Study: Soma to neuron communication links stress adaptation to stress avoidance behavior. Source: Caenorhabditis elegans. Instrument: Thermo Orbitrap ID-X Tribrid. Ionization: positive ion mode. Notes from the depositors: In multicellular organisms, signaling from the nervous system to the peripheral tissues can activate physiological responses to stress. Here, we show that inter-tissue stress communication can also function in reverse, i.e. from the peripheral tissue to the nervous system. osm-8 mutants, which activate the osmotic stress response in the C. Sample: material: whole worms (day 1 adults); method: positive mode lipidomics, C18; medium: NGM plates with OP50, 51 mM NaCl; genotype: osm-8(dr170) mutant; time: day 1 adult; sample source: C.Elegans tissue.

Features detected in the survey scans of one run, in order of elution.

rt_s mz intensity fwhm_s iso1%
792 785.086 1.1e5 12 61
793 809.084 1.3e5 9 -
798 764.520 1.3e5 8 -
799 441.209 1.0e5 52 -
801 726.543 3.6e5 9 44
801 692.522 2.8e5 9 45
802 793.643 7.1e5 11 47
802 776.580 1.4e5 9 -
804 424.254 1.5e5 53 -
804 339.141 1.1e5 53 -
804 383.168 1.1e5 56 -
805 718.538 5.2e5 18 -
805 460.290 1.9e5 105 -
805 327.141 1.1e5 53 -
807 788.580 3.4e5 9 49
807 836.616 3.2e5 11 51
807 805.607 2.7e5 9 51
807 764.559 2.3e5 9 69
807 833.638 2.0e5 9 52
807 748.585 1.8e5 15 41
807 492.316 1.5e5 49 -
807 426.270 1.2e5 46 -
807 810.563 1.1e5 9 -
807 802.535 1.1e5 8 -
807 365.237 9.7e4 53 -
808 794.606 8.9e5 9 50
808 290.196 2.3e5 61 -
808 368.228 1.6e5 46 -
808 520.312 1.5e5 61 -
808 385.183 1.5e5 56 -
808 397.183 1.0e5 50 -
808 399.199 9.3e4 58 -
810 352.233 3.5e5 55 -
810 462.306 2.7e5 56 -
810 1034.798 2.1e5 9 64
810 563.467 1.1e5 11 -
811 810.601 8.8e5 9 54
811 478.389 3.2e5 58 33
811 450.306 2.1e5 56 -
811 784.585 1.5e5 11 53
811 488.322 1.4e5 100 -
811 676.527 1.2e5 8 -
811 283.115 9.9e4 52 -
813 388.269 3.2e5 58 -
813 418.280 2.4e5 59 30
813 372.274 1.6e5 55 -
813 578.353 9.7e4 62 -
813 420.295 9.3e4 58 -
815 658.521 2.9e5 8 46
815 700.566 2.2e5 8 52
815 490.337 1.8e5 59 -
815 490.301 1.6e5 102 -
815 671.515 1.5e5 8 52
815 393.315 1.3e5 6 -
815 358.295 1.1e5 43 -
815 360.274 9.7e4 61 -
815 257.168 9.4e4 132 -
816 848.617 6.1e5 9 53
816 821.602 2.8e5 9 52
816 790.536 1.8e5 9 -
816 504.317 1.5e5 56 -
816 329.157 1.2e5 53 -
816 421.263 1.1e5 55 -
816 794.569 1.0e5 11 -
818 772.585 4.6e5 11 55
818 438.270 1.9e5 55 -
818 490.265 9.3e4 103 -
819 778.596 6.4e5 11 51
819 408.259 5.0e5 56 -
819 448.290 4.5e5 58 -
819 834.598 3.4e5 11 52
819 658.540 1.8e5 8 -
819 520.347 1.3e5 49 -
819 274.274 1.3e5 102 -
819 421.255 1.2e5 53 -
819 669.334 1.1e5 6 -
819 370.259 1.0e5 62 -
821 350.217 4.8e5 56 -
821 358.259 1.6e5 56 -
821 480.280 1.6e5 50 -
821 649.480 1.4e5 8 -
821 410.275 1.3e5 46 -
821 568.530 1.2e5 6 -
821 433.254 1.0e5 55 -
822 644.525 5.6e5 9 46
822 413.266 4.7e5 55 26
822 550.628 2.7e5 12 36
822 672.556 1.6e5 8 -
822 482.296 1.5e5 52 -
822 468.389 1.3e5 138 -
822 502.337 1.2e5 102 -
822 787.065 1.2e5 6 86
822 464.373 1.1e5 61 -
824 728.559 5.3e5 11 49
824 508.312 1.1e5 132 -
824 322.222 9.7e4 61 -
824 472.327 9.4e4 100 -
825 846.598 6.7e5 11 49
825 772.525 4.0e5 9 39
825 477.280 1.2e5 52 -
